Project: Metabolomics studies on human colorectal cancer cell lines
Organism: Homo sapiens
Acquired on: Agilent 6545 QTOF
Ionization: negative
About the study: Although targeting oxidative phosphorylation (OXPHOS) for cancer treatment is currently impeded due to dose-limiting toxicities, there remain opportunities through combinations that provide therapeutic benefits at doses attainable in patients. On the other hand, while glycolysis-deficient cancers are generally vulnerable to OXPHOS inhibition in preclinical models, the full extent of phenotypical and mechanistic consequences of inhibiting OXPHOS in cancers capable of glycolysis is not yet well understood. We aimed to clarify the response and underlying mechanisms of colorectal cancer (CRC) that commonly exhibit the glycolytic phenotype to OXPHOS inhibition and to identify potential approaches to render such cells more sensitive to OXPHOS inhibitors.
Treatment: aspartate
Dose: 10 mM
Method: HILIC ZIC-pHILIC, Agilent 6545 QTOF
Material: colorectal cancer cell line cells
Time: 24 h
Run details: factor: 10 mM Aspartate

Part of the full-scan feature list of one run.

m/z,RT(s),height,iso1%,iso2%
169.093,272,3.3e3,-,-
402.213,272,3.3e3,-,-
288.181,272,3.3e3,-,-
372.201,272,3.1e3,-,-
388.195,272,2.9e3,-,-
245.159,272,2.8e3,-,-
367.174,272,2.7e3,-,-
101.025,272,2.7e3,-,-
327.142,272,2.6e3,-,-
265.146,272,2.6e3,-,-
386.214,272,2.5e3,-,-
227.128,272,1.1e4,-,-
211.115,272,9.6e3,-,-
694.342,272,8.6e3,45,-
495.209,272,7.4e3,-,-
330.193,272,6.8e3,-,-
239.092,272,6.7e3,-,-
200.129,272,5.6e3,-,-
227.146,272,5.5e3,-,-
512.332,272,4.7e3,-,-
231.123,272,4.5e3,-,-
261.133,272,4.4e3,-,-
786.400,272,4.3e3,-,-
495.235,272,4.1e3,-,-
372.236,272,4.1e3,-,-
317.187,272,4.1e3,-,-
394.161,272,3.9e3,-,-
358.221,272,3.7e3,-,-
187.061,272,3.6e3,-,-
375.165,272,3.5e3,-,-
348.179,272,3.4e3,-,-
315.142,272,3.3e3,-,-
257.102,272,2.7e3,-,-
394.185,272,2.6e3,-,-
344.230,273,5.3e3,-,-
326.191,273,2.7e3,-,-
108.020,274,2.5e3,-,-
836.574,276,3.2e3,-,-
843.553,276,2.7e3,-,-
847.637,277,5.4e3,-,-
494.993,277,4.8e3,-,-
339.200,277,4.0e3,-,-
785.540,277,3.2e3,-,-
594.989,277,2.9e3,-,-
832.565,278,3.0e3,-,-
832.603,278,2.4e3,-,-
250.978,280,2.8e3,-,-
265.147,280,2.5e3,-,-
418.099,280,5.8e3,-,-
247.458,280,3.6e3,-,-
281.003,281,3.4e3,-,-
244.119,281,2.5e3,-,-
562.899,282,4.9e3,-,-
807.564,282,2.8e3,-,-
845.591,282,2.5e3,-,-
850.590,283,2.6e3,-,-
281.000,284,3.3e3,-,-
762.540,284,3.0e3,-,-
203.092,284,2.6e3,-,-
259.117,284,2.5e3,-,-
814.550,284,2.4e3,-,-
834.619,284,2.5e3,-,-
835.568,285,3.2e3,-,-
325.204,285,3.1e3,-,-
835.531,286,5.5e3,-,-
832.574,286,2.5e3,-,-
843.560,286,2.5e3,-,-
169.098,288,3.6e3,-,-
262.988,289,2.5e3,-,-
842.581,290,3.3e3,-,-
904.552,290,2.8e3,-,-
840.543,291,3.2e3,-,-
594.989,292,3.0e3,-,-
247.456,293,4.0e3,-,-
229.143,293,2.6e3,-,-
544.991,294,3.7e3,-,-
311.188,294,3.4e3,-,-
122.912,294,3.1e3,-,-
842.560,295,4.1e3,-,-
394.998,296,4.8e3,-,-
122.898,298,6.2e3,-,-
416.111,299,3.2e3,-,-
326.051,303,2.5e3,-,-
700.557,304,2.6e3,-,-
191.017,305,2.6e3,-,-
154.036,305,2.4e3,-,-
848.636,305,6.1e3,-,-
416.112,308,3.1e3,-,-
394.998,309,4.6e3,-,-
444.995,310,4.6e3,-,-
295.002,310,2.6e3,-,-
250.976,311,3.0e3,-,-
342.025,314,3.9e3,-,-
144.045,314,3.0e3,-,-
190.070,314,2.8e3,-,-
188.035,315,4.3e3,-,-
112.015,317,4.2e3,-,-
744.581,318,3.6e3,-,-
247.461,319,3.7e3,-,-
112.028,321,2.7e3,-,-
494.994,322,4.0e3,-,-
247.457,325,3.9e3,-,-
744.582,326,2.9e3,-,-
766.568,326,3.9e3,-,-
257.083,326,2.9e3,-,-
120.053,328,6.8e3,-,-
76.970,329,5.8e3,-,-
799.133,329,2.8e3,-,-
190.053,332,6.9e3,-,-
186.113,332,3.6e3,-,-
199.097,332,2.6e3,-,-
190.070,332,3.5e3,-,-
188.939,332,2.4e3,-,-
173.045,333,3.6e3,-,-
281.002,334,3.6e3,-,-
234.987,334,2.5e3,-,-
297.152,336,2.8e3,-,-
122.967,337,3.7e3,-,-
342.046,337,3.2e3,-,-
76.981,337,2.7e3,-,-
418.099,339,5.9e3,-,-
444.995,339,4.5e3,-,-
172.958,339,3.1e3,-,-
436.110,339,2.7e3,-,-
616.063,339,2.5e3,-,-
268.010,343,2.7e3,-,-
196.028,343,7.8e3,-,-
594.988,343,3.1e3,-,-
191.017,343,2.8e3,-,-
373.104,343,2.8e3,-,-
120.053,345,6.4e3,-,-
170.997,345,2.5e3,-,-
196.045,345,3.8e3,-,-
326.050,346,3.2e3,-,-
172.990,347,5.1e3,-,-
281.003,347,3.3e3,-,-
394.998,349,4.8e3,-,-
848.635,349,3.3e3,-,-
342.046,351,3.6e3,-,-
265.148,351,2.6e3,-,-
418.098,352,7.0e3,-,-
253.018,352,4.2e3,-,-
208.025,353,3.1e3,-,-
435.105,353,1.2e4,-,-
416.111,354,5.4e3,-,-
744.583,354,2.9e3,-,-
603.986,354,2.6e3,-,-
60.010,355,2.7e3,-,-
252.998,358,2.5e3,-,-
339.220,358,2.4e3,-,-
433.067,360,3.2e3,-,-
436.087,361,7.1e3,-,-
251.030,361,3.5e3,-,-
111.000,362,3.2e3,-,-
120.053,363,5.8e3,-,-
416.112,363,5.2e3,-,-
253.018,364,4.0e3,-,-
253.039,364,2.5e3,-,-
560.900,364,6.5e3,-,-
245.004,364,3.8e3,-,-
373.104,364,3.1e3,-,-
391.094,365,2.9e3,-,-
255.086,365,2.6e3,-,-
344.062,365,2.5e3,-,-
189.047,366,2.6e3,-,-
394.998,366,4.3e3,-,-
189.031,367,4.6e3,-,-
344.041,368,4.5e3,-,-
416.111,368,5.7e3,-,-
164.035,368,4.5e3,-,-
325.046,370,2.5e3,-,-
325.204,370,4.7e3,-,-
562.898,370,3.1e3,-,-
331.001,370,2.9e3,-,-
171.066,370,2.6e3,-,-
312.171,372,2.4e3,-,-
494.993,372,5.1e3,-,-
342.047,372,3.0e3,-,-
419.079,373,3.1e3,-,-
235.025,374,2.6e3,-,-
342.026,376,7.6e3,-,-
603.988,376,2.5e3,-,-
373.103,377,2.8e3,-,-
766.566,379,3.8e3,-,-
293.196,379,3.6e3,-,-
391.093,379,2.8e3,-,-
258.938,379,2.5e3,-,-
416.112,382,5.6e3,-,-
444.996,383,5.2e3,-,-
233.039,383,3.6e3,-,-
342.046,385,3.5e3,-,-
247.458,387,5.2e3,-,-
250.980,387,3.2e3,-,-
108.997,387,2.9e3,-,-
434.122,388,3.7e3,-,-
98.956,388,2.6e3,-,-
255.087,390,2.6e3,-,-
250.976,392,2.9e3,-,-
326.033,393,4.3e3,-,-
471.966,393,4.4e3,-,-
297.172,393,3.6e3,-,-
373.104,393,2.8e3,-,-
132.923,394,3.9e3,-,-
436.110,394,3.4e3,-,-
262.988,395,3.5e3,-,-
247.454,398,5.2e3,-,-
998.015,399,2.6e3,-,-
835.530,399,2.9e3,-,-
295.002,400,3.6e3,-,-
746.510,400,2.8e3,-,-
283.264,401,1.1e4,25,-
331.001,401,3.7e3,-,-
444.995,403,5.3e3,-,-
416.111,404,6.6e3,-,-
255.252,404,5.4e3,-,-
135.971,405,1.2e4,-,-
255.232,405,9.9e3,-,-
848.638,405,4.0e3,-,-
250.976,405,3.1e3,-,-
430.996,405,2.6e3,-,-
283.283,405,5.3e3,-,-
434.123,405,3.7e3,-,-
233.039,405,3.4e3,-,-
419.082,406,2.8e3,-,-
233.020,407,7.3e3,-,-
997.013,408,1.0e4,-,-
199.006,408,2.8e3,-,-
251.034,409,2.5e3,-,-
418.098,410,6.9e3,-,-
181.006,410,5.3e3,-,-
180.989,410,1.1e4,-,-
90.010,410,9.7e3,-,-
331.000,410,3.2e3,-,-
240.160,410,2.7e3,-,-
108.020,411,3.9e3,-,-
994.936,411,2.8e3,-,-
130.992,412,8.5e3,-,-
434.099,412,7.1e3,-,-
364.892,412,2.5e3,-,-
135.985,413,6.8e3,-,-
603.988,413,3.0e3,-,-
394.976,414,1.2e4,-,-
100.961,414,2.5e3,-,-
294.999,414,3.8e3,-,-
157.050,414,2.7e3,-,-
118.016,414,2.5e3,-,-
265.148,416,3.0e3,-,-
293.196,417,4.2e3,-,-
250.980,417,3.6e3,-,-
194.988,418,1.0e4,-,-
120.053,418,6.3e3,-,-
766.539,418,5.4e3,-,-
766.567,418,3.8e3,-,-
247.459,418,5.6e3,-,-
245.004,419,6.4e3,-,-
90.021,419,5.2e3,-,-
380.997,419,2.7e3,-,-
244.985,420,1.2e4,-,-
131.007,420,4.9e3,-,-
372.098,420,3.1e3,-,-
494.993,421,6.8e3,-,-
373.083,421,5.1e3,35,-
94.005,421,3.7e3,-,-
149.994,421,2.7e3,-,-
195.004,422,6.0e3,-,-
594.987,422,3.9e3,-,-
312.172,422,3.8e3,-,-
988.012,422,2.5e3,-,-
394.998,422,6.4e3,-,-
331.000,422,3.5e3,-,-
265.150,422,3.2e3,-,-
325.046,422,2.5e3,-,-
220.936,423,2.6e3,-,-
498.952,424,8.5e3,-,-
311.188,424,8.4e3,-,-
163.987,424,3.6e3,-,-
164.003,424,2.5e3,-,-
498.977,424,4.6e3,-,-
599.156,424,3.8e3,45,-
141.924,424,3.5e3,-,-
233.038,424,3.5e3,-,-
96.009,424,2.7e3,-,-
297.152,425,6.2e3,-,-
281.002,425,5.5e3,-,-
480.969,425,2.8e3,-,-
251.030,425,2.6e3,-,-
352.097,426,8.3e3,-,-
258.921,426,7.5e3,-,-
258.940,426,3.7e3,-,-
114.949,426,2.5e3,-,-
68.996,426,2.4e3,-,-
339.199,426,8.5e3,27,-
164.984,426,7.0e3,-,-
766.567,426,4.0e3,-,-
165.000,426,3.9e3,-,-
329.114,426,3.2e3,-,-
242.960,426,3.0e3,-,-
819.554,426,3.0e3,-,-
874.614,426,2.9e3,-,-
325.204,427,8.2e3,-,-
987.011,427,8.2e3,-,-
339.220,427,4.2e3,-,-
795.560,427,2.8e3,-,-
544.966,428,1.1e4,14,-
116.934,428,3.3e3,-,-
197.958,428,3.2e3,-,-
1007.000,428,2.8e3,-,-
380.905,428,2.7e3,-,-
198.954,428,9.8e3,-,-
112.986,428,6.4e3,-,-
114.936,428,5.2e3,-,-
198.970,428,4.6e3,-,-
302.928,428,3.5e3,-,-
847.644,428,3.5e3,-,-
112.999,428,3.5e3,-,-
196.045,428,3.1e3,-,-
373.103,428,2.8e3,-,-
196.028,429,5.4e3,-,-
111.000,429,3.9e3,-,-
144.991,429,3.7e3,-,-
597.304,429,3.2e3,-,-
250.977,429,3.2e3,-,-
428.836,429,2.8e3,-,-
649.807,429,2.8e3,-,-
391.003,429,2.6e3,-,-
344.978,430,1.2e4,-,-
388.989,430,8.9e3,-,-
375.053,430,4.8e3,-,-
241.163,430,3.5e3,-,-
154.087,430,3.2e3,-,-
280.982,430,1.2e4,-,-
115.076,430,1.2e4,-,-
375.030,430,8.2e3,-,-
294.982,430,8.0e3,-,-
66.010,430,8.0e3,-,-
729.086,430,7.8e3,46,-
241.143,430,7.6e3,-,-
227.146,430,7.5e3,-,-
83.050,430,6.6e3,-,-
344.999,430,6.5e3,-,-
260.128,430,4.8e3,-,-
115.089,430,4.6e3,-,-
66.020,430,4.5e3,-,-
300.119,430,4.3e3,-,-
147.042,430,4.1e3,-,-
295.002,430,3.7e3,-,-
152.987,430,3.6e3,-,-
300.144,430,3.2e3,-,-
115.052,430,3.1e3,-,-
83.062,430,3.0e3,-,-
241.108,430,3.0e3,-,-
227.092,430,3.0e3,-,-
223.109,430,2.8e3,-,-
143.020,431,1.1e4,-,-
187.061,431,1.1e4,-,-
171.030,431,1.1e4,-,-
341.181,431,1.1e4,-,-
173.060,431,1.0e4,-,-
192.066,431,9.5e3,-,-
748.219,431,9.1e3,47,-
214.162,431,9.1e3,-,-
156.005,431,9.0e3,-,-
156.997,431,8.7e3,-,-
235.170,431,8.6e3,-,-
127.053,431,8.5e3,-,-
157.050,431,7.6e3,-,-
173.079,431,7.5e3,-,-
143.035,431,7.4e3,-,-
171.065,431,7.0e3,-,-
694.342,431,6.9e3,39,-
317.159,431,6.8e3,-,-
394.184,431,6.8e3,-,-
289.150,431,6.7e3,-,-
231.087,431,6.7e3,-,-
217.107,431,6.4e3,-,-
131.034,431,6.0e3,-,-
1030.351,431,6.0e3,49,-
242.175,431,6.0e3,-,-
215.091,431,5.8e3,-,-
172.986,431,5.8e3,-,-
185.046,431,5.8e3,-,-
157.012,431,5.7e3,-,-
213.077,431,5.6e3,-,-
228.158,431,5.6e3,-,-
187.077,431,5.5e3,-,-
309.101,431,5.4e3,-,-
143.070,431,5.4e3,-,-
101.061,431,5.3e3,-,-
87.008,431,5.3e3,-,-
115.040,431,5.3e3,-,-
257.139,431,5.2e3,-,-
245.102,431,5.1e3,-,-
199.060,431,4.7e3,-,-
229.071,431,4.7e3,-,-
373.086,431,4.7e3,-,-
211.097,431,4.5e3,-,-
217.071,431,4.5e3,-,-
317.184,431,4.3e3,-,-
133.087,431,4.3e3,-,-
156.020,431,4.2e3,-,-
